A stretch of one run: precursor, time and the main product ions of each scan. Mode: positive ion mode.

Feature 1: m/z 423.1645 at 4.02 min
406.1508: 0.18
405.1670: 1.00
405.1232: 0.48
391.1516: 0.67
391.1127: 0.18
387.1515: 0.38
379.1335: 0.28
378.1530: 0.28
377.1729: 0.45
377.1247: 0.38
373.1385: 0.29
369.1340: 0.17
363.1558: 0.40
363.1092: 0.27
361.1287: 0.22
359.1575: 0.30
349.1404: 0.35
345.1378: 0.38
345.1007: 0.22
341.1397: 0.17
331.1201: 0.16
327.1255: 0.19
317.1391: 0.19
313.1075: 0.19
297.1486: 0.18
255.1018: 0.19
203.1064: 0.17
180.1020: 0.25

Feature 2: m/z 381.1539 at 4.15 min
364.1411: 0.20
363.1948: 0.30
363.1529: 1.00
363.1173: 0.24
362.1595: 0.32
362.1234: 0.61
349.1399: 0.76
348.1812: 0.23
345.1360: 0.45
336.1440: 0.34
335.1618: 0.65
335.1172: 0.26
331.1252: 0.29
321.1445: 0.58
317.1397: 0.55
317.1033: 0.20
307.1292: 0.28
303.1271: 0.32
299.1269: 0.32
289.1416: 0.28
285.1118: 0.21
275.1263: 0.27
271.1327: 0.24
261.1112: 0.24
257.1169: 0.36
231.0997: 0.29
215.1063: 0.29
203.1060: 0.26

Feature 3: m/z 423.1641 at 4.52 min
423.1691: 1.00
405.1623: 0.21
405.1205: 0.07
391.1502: 0.13
391.1064: 0.05
387.1452: 0.10
379.1344: 0.06
377.1723: 0.14
363.1556: 0.10
361.1280: 0.05
359.1502: 0.11
349.1426: 0.07
345.1351: 0.09
341.1377: 0.08
331.1544: 0.08
331.1214: 0.06
327.1244: 0.06
317.1408: 0.07
317.1044: 0.05
313.1447: 0.06
303.1229: 0.06
299.1272: 0.10
285.1104: 0.07
271.1335: 0.05
271.0990: 0.05
257.1165: 0.06
243.1008: 0.06
215.1070: 0.06

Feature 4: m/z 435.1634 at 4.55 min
417.1999: 0.17
417.1573: 0.47
403.1442: 0.30
399.1465: 0.14
391.1316: 0.17
389.1628: 0.34
375.1522: 0.33
373.1654: 0.15
373.1271: 0.11
371.1516: 0.27
361.1396: 0.11
357.1338: 0.19
353.1392: 0.14
343.1560: 0.13
343.1233: 0.11
339.2755: 0.14
339.1227: 0.14
329.1376: 0.16
325.1425: 0.14
322.2480: 1.00
315.1242: 0.15
311.1281: 0.16
283.1331: 0.13
269.1173: 0.13
257.1167: 0.12
226.1900: 0.19
209.1639: 0.25
114.0910: 0.30

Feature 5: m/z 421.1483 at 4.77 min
421.1447: 1.00
403.1863: 0.10
403.1331: 0.09
389.1730: 0.05
389.1259: 0.05
385.1670: 0.04
385.1227: 0.04
377.1564: 0.05
375.1823: 0.04
375.1423: 0.08
361.1717: 0.03
361.1298: 0.07
359.1473: 0.04
357.1690: 0.06
357.1307: 0.05
347.1523: 0.03
343.1554: 0.03
343.1174: 0.05
339.1570: 0.03
329.1388: 0.06
315.1581: 0.04
315.1226: 0.07
311.1261: 0.04
299.1269: 0.03
297.1449: 0.04
297.1119: 0.04
287.1272: 0.03
114.0910: 0.06

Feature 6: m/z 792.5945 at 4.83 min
792.5921: 1.00
729.5798: 0.03
598.3273: 0.04
560.9624: 0.03
500.9707: 0.04
435.3315: 0.08
322.2455: 0.16
209.1634: 0.07
207.8092: 0.04
119.8844: 0.06
52.9174: 0.03

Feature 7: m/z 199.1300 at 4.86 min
199.1297: 1.00
194.0678: 0.01
193.0644: 0.06
188.0580: 0.01
187.0539: 0.05
179.0489: 0.01
175.0536: 0.01
171.1166: 0.01
171.0798: 0.01
169.0645: 0.01
165.0696: 0.01
143.0855: 0.01

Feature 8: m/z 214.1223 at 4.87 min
214.1217: 1.00
186.0899: 0.03

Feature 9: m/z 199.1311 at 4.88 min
199.1303: 1.00
193.0642: 0.38
189.0694: 0.03
187.0537: 0.28
179.0490: 0.07
175.0537: 0.03
174.0454: 0.03
171.1169: 0.02
171.0798: 0.02
169.0642: 0.09
165.0691: 0.04
155.0486: 0.02

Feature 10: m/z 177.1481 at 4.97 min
159.0798: 0.35
153.0685: 0.29
149.0955: 0.80
149.0592: 1.00
135.0792: 0.31
131.0845: 0.36

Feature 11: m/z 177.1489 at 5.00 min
159.0790: 0.55
149.0957: 1.00
149.0589: 0.83
135.0799: 0.48
131.0844: 0.60

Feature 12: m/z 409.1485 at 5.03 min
391.1877: 0.96
391.1412: 1.00
377.1160: 0.49
373.1662: 0.61
373.1237: 0.43
363.1965: 0.53
363.1436: 0.91
349.1791: 0.44
349.1275: 0.59
347.1464: 0.43
345.1687: 0.82
345.1332: 0.85
331.1553: 0.61
331.1185: 0.93
327.1599: 0.54
327.1236: 0.51
317.1360: 0.87
313.1441: 0.65
313.1079: 0.62
303.1232: 0.76
299.1277: 0.54
285.1114: 0.74
271.1315: 0.51
271.0938: 0.46
257.1161: 0.49
243.1013: 0.49
233.1162: 0.46
231.1003: 0.42

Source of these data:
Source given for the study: environmental samples
Instrument: Q Exactive
Setting: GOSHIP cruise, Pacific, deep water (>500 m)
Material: deep seawater dissolved organic matter
Dataset: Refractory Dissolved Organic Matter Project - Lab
